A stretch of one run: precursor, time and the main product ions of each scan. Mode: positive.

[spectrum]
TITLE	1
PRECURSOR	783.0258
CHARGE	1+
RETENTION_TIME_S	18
mass	Abundance
62.9822	2
80.9480	41
82.9451	10
90.9767	8
96.9219	10
112.8961	2
120.0036	3
134.0191	4
135.0033	100
136.0070	3
150.9772	6
158.9640	3
164.9301	2
191.0408	26
203.0531	27
216.9222	2
218.9194	2
270.9782	7
297.3052	2
403.0080	17
546.9183	2

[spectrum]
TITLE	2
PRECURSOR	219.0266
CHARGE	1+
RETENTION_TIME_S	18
mass	Abundance
62.9822	4
80.9480	3
82.9450	100
85.0285	3
87.9770	3
90.9767	34
159.0506	19
162.0502	7
177.0614	22
203.0410	2
203.0532	3

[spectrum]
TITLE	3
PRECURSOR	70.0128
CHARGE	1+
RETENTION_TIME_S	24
mass	Abundance
53.0027	7
56.9653	100
58.9982	9
59.5215	34
60.0219	2
67.5102	15

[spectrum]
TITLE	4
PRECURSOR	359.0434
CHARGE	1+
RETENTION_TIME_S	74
mass	Abundance
74.8949	7
85.0286	7
89.9349	7
96.8879	8
99.9955	7
138.0532	8
145.0493	8
170.8979	8
193.8622	9
199.1962	7
199.9912	13
203.8929	9
269.0487	46
307.0108	7
339.1426	9
359.0437	100

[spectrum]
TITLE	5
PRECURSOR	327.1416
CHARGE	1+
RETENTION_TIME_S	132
mass	Abundance
59.0496	1
80.9480	1
89.0598	1
103.0756	1
327.1415	100

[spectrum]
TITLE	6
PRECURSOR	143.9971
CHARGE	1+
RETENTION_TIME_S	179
mass	Abundance
56.9653	13
70.0129	13
79.0181	100
80.0161	2
81.0145	6
84.9598	67
85.0397	2
88.0232	57
90.0197	4
97.0286	3
97.1013	3
98.0602	3
98.0966	2
100.1122	2
102.9704	13
120.9812	6
122.0195	9

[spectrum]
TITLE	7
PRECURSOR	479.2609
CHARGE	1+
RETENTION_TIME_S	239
mass	Abundance
60.0232	3
65.0034	2
82.9939	3
97.8721	2
98.0380	2
101.0601	3
103.0439	3
152.0845	3
310.6896	3
316.2632	3
334.2311	3
343.6596	3
367.7400	3
459.5015	3
479.2617	100

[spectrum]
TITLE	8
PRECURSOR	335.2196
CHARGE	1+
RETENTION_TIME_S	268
mass	Abundance
60.0356	2
76.0312	2
80.9481	14
105.0701	3
156.0195	3
159.9648	2
188.2135	2
207.0996	3
266.7909	3
335.2195	100

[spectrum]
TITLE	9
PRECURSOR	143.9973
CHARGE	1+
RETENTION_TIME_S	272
mass	Abundance
56.9653	12
59.0609	2
70.0130	15
79.0181	100
81.0145	7
84.9599	9
85.0398	4
88.0233	62
90.0197	5
97.0286	3
98.0602	4
98.0966	2
100.1123	3
102.9704	3
121.9666	11
122.0196	2

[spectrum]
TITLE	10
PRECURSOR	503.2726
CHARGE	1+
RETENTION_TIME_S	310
mass	Abundance
62.0605	6
67.0546	2
81.0701	3
95.0857	3
109.1013	2
120.9665	3
135.1172	2
340.2934	3
363.2898	11
442.2405	2
460.2520	7
467.2982	100
468.3017	27
503.2736	15

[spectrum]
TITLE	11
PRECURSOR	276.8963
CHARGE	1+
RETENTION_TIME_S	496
mass	Abundance
80.9480	29
90.9767	100
132.1627	6
180.8415	7
197.8916	44
213.9233	32
215.9015	30
235.8701	12
236.9382	7
253.8810	52
276.8967	25

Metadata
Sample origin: Mus musculus
Instrument: Q Exactive
Sample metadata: material: blood plasma; time: 10 weeks
Study: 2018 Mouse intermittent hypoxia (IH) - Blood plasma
